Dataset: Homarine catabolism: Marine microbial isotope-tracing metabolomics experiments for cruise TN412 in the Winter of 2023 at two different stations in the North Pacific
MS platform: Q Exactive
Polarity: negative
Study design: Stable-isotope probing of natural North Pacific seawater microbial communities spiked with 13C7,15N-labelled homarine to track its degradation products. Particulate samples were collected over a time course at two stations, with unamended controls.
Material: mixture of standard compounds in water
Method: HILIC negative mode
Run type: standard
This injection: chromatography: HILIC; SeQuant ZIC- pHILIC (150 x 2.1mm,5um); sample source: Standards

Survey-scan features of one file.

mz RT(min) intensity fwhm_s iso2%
61.005 11.94 4.2e4 15 -
168.015 11.95 8.5e4 10 -
127.050 11.95 6.0e4 10 -
112.998 11.95 3.5e4 15 -
185.041 11.97 7.1e4 11 -
243.033 11.97 6.7e4 8 -
78.918 11.97 4.5e4 63 -
301.023 11.97 4.2e4 11 -
228.070 11.99 3.5e4 15 -
137.023 12.00 1.1e5 12 -
128.034 12.00 5.9e4 10 -
253.006 12.00 3.0e4 12 -
61.017 12.02 1.8e5 6 -
214.081 12.02 1.5e5 37 -
213.025 12.02 7.8e4 15 -
96.008 12.02 2.6e4 11 -
193.973 12.03 4.7e4 55 -
169.098 12.03 3.9e4 18 -
61.017 12.05 1.6e5 14 -
194.906 12.05 8.2e4 42 -
155.034 12.05 6.4e4 10 -
154.947 12.05 3.3e4 24 -
68.013 12.06 4.6e4 7 -
95.024 12.06 3.8e4 14 -
256.236 12.06 3.7e4 20 -
98.966 12.06 2.9e4 14 -
61.027 12.08 7.4e4 30 -
123.901 12.09 3.4e4 9 -
158.963 12.09 3.3e4 9 -
99.044 12.09 2.8e4 12 -
229.016 12.11 4.1e4 12 -
171.025 12.12 7.6e4 16 -
97.065 12.12 7.6e4 14 -
113.035 12.12 5.0e4 18 -
174.940 12.12 3.7e4 20 -
258.944 12.12 3.5e4 10 -
74.024 12.12 3.5e4 20 -
257.948 12.12 3.3e4 12 -
212.876 12.12 3.3e4 16 -
185.045 12.14 7.6e4 10 -
214.081 12.15 1.3e5 16 -
114.019 12.15 4.0e4 13 -
363.079 12.17 1.2e5 12 -
141.055 12.17 6.8e4 17 -
226.903 12.17 3.1e4 10 -
215.010 12.19 4.4e4 26 -
173.977 12.19 2.8e4 11 -
134.969 12.20 6.4e4 18 -
192.960 12.20 4.0e4 12 -
77.968 12.20 2.7e4 16 -
404.105 12.22 4.6e4 6 -
208.950 12.22 2.7e4 8 -
245.087 12.23 1.6e5 13 -
421.069 12.23 3.7e4 13 -
78.958 12.25 1.2e5 19 -
221.999 12.26 6.6e4 13 -
263.098 12.26 3.5e4 14 -
147.029 12.28 3.8e4 7 -
61.036 12.29 7.9e4 58 -
383.044 12.29 7.8e4 11 -
343.064 12.29 6.7e4 11 -
132.056 12.29 6.4e4 6 -
123.901 12.29 3.1e4 8 -
206.009 12.31 1.0e5 11 -
80.916 12.31 5.4e4 43 -
115.003 12.31 4.0e4 35 -
79.956 12.31 4.0e4 7 -
321.990 12.32 4.2e4 8 -
264.000 12.34 8.4e4 10 -
188.982 12.34 8.2e4 9 -
220.944 12.34 3.2e4 6 -
61.027 12.36 6.8e4 17 -
114.934 12.36 3.2e4 32 -
113.060 12.36 2.9e4 16 -
113.023 12.36 2.6e4 10 -
107.035 12.37 9.4e4 8 -
65.013 12.37 6.6e4 28 -
157.011 12.37 4.5e4 45 -
100.039 12.37 3.5e4 13 -
120.056 12.37 2.4e4 7 -
61.018 12.39 1.1e5 5 -
212.876 12.39 2.8e4 5 -
171.138 12.40 3.5e4 8 -
258.944 12.42 2.5e4 7 -
144.014 12.43 8.5e4 13 -
61.004 12.43 6.1e4 7 -
202.006 12.43 5.3e4 14 -
339.905 12.43 3.9e4 7 -
312.398 12.43 2.3e4 8 -
156.000 12.45 8.6e4 96 -
255.923 12.45 4.3e4 17 -
99.008 12.45 3.5e4 16 -
147.029 12.45 3.3e4 9 -
104.034 12.47 1.6e5 12 -
74.024 12.48 1.1e5 12 -
173.045 12.48 7.0e4 10 -
211.278 12.48 3.3e4 26 -
151.039 12.51 4.0e4 26 -
76.997 12.51 2.9e4 5 -
123.901 12.54 3.1e4 21 -
242.933 12.54 2.7e4 9 -
91.029 12.56 6.9e4 5 -
72.008 12.56 3.4e4 10 -
328.046 12.56 3.3e4 12 -
61.017 12.57 2.1e5 9 -
311.897 12.57 5.7e4 12 -
311.398 12.59 3.5e4 8 -
230.955 12.59 3.3e4 12 -
244.016 12.62 6.4e4 8 -
61.027 12.64 7.0e4 7 -
92.024 12.64 3.9e4 8 -
221.937 12.64 2.5e4 8 -
128.034 12.65 1.2e5 9 -
355.056 12.65 4.3e4 6 -
215.010 12.65 3.1e4 10 -
226.902 12.67 3.6e4 18 -
102.055 12.68 1.5e5 11 -
186.025 12.68 1.3e5 10 -
61.002 12.68 1.0e5 12 -
145.051 12.68 5.4e4 16 -
375.029 12.68 5.2e4 20 -
171.138 12.68 4.5e4 17 -
230.955 12.68 3.3e4 24 -
176.026 12.70 9.5e4 16 -
194.970 12.70 2.9e4 8 -
135.982 12.71 5.1e4 58 -
220.938 12.71 4.0e4 20 -
302.007 12.71 3.3e4 8 -
212.876 12.73 3.0e4 28 -
272.059 12.74 6.0e4 10 -
354.063 12.76 5.7e4 17 -
197.042 12.76 4.0e4 6 -
147.029 12.76 3.0e4 10 -
218.067 12.76 2.7e4 8 -
165.019 12.78 4.1e4 15 -
143.070 12.78 3.3e4 25 -
61.027 12.79 7.7e4 17 -
228.070 12.79 3.8e4 15 -
213.074 12.81 1.5e5 12 -
310.898 12.82 3.4e4 16 -
194.939 12.82 3.0e4 10 -
175.061 12.82 2.8e4 8 -
185.045 12.84 4.0e4 13 -
255.923 12.84 3.9e4 10 -
300.924 12.84 3.6e4 37 -
136.949 12.84 3.4e4 10 -
97.065 12.84 2.9e4 10 -
182.058 12.85 1.7e5 12 -
256.923 12.85 5.0e4 8 -
122.984 12.85 3.8e4 11 -
339.905 12.85 3.4e4 9 -
136.978 12.85 2.2e4 13 -
61.017 12.87 1.7e5 11 -
222.038 12.87 3.8e4 9 -
95.961 12.87 3.5e4 8 -
214.080 12.88 1.5e5 41 -
244.059 12.88 1.4e5 13 -
141.055 12.88 4.0e4 10 -
283.630 12.88 4.0e4 34 -
180.975 12.88 3.3e4 6 -
78.958 12.90 2.0e5 11 -
172.009 12.90 8.0e4 5 -
115.003 12.90 4.6e4 41 -
312.398 12.90 3.9e4 11 -
211.278 12.90 3.3e4 5 -
135.970 12.90 3.1e4 15 -
226.901 12.90 2.8e4 6 -
107.035 12.91 9.7e4 7 -
132.056 12.91 5.8e4 37 -
61.027 12.93 9.9e4 13 -
169.098 12.93 3.8e4 20 -
83.024 12.96 1.2e5 5 -
88.039 12.96 9.9e4 9 -
287.992 12.96 4.0e4 6 -
72.008 12.96 3.6e4 14 -
365.019 12.96 3.2e4 9 -
172.010 12.98 1.2e5 6 -
82.960 12.98 3.5e4 7 -
65.013 12.99 8.1e4 8 -
230.001 12.99 5.5e4 10 -
61.017 13.02 1.3e5 6 -
215.010 13.02 3.6e4 13 -
114.935 13.02 2.7e4 11 -
307.028 13.04 7.3e4 15 -
157.011 13.05 4.8e4 25 -
250.963 13.05 3.1e4 11 -
256.424 13.07 4.6e4 14 -
208.949 13.07 3.4e4 7 -
310.898 13.08 5.2e4 18 -
212.876 13.08 2.9e4 8 -
339.904 13.08 2.5e4 14 -
193.973 13.10 6.9e4 7 -
74.024 13.10 3.0e4 7 -
170.996 13.10 2.6e4 7 -
117.928 13.11 5.5e4 34 -
257.921 13.11 4.4e4 4 -
221.439 13.11 3.5e4 10 -
274.945 13.11 3.4e4 12 -
256.236 13.11 2.9e4 13 -
145.123 13.13 3.6e4 7 -
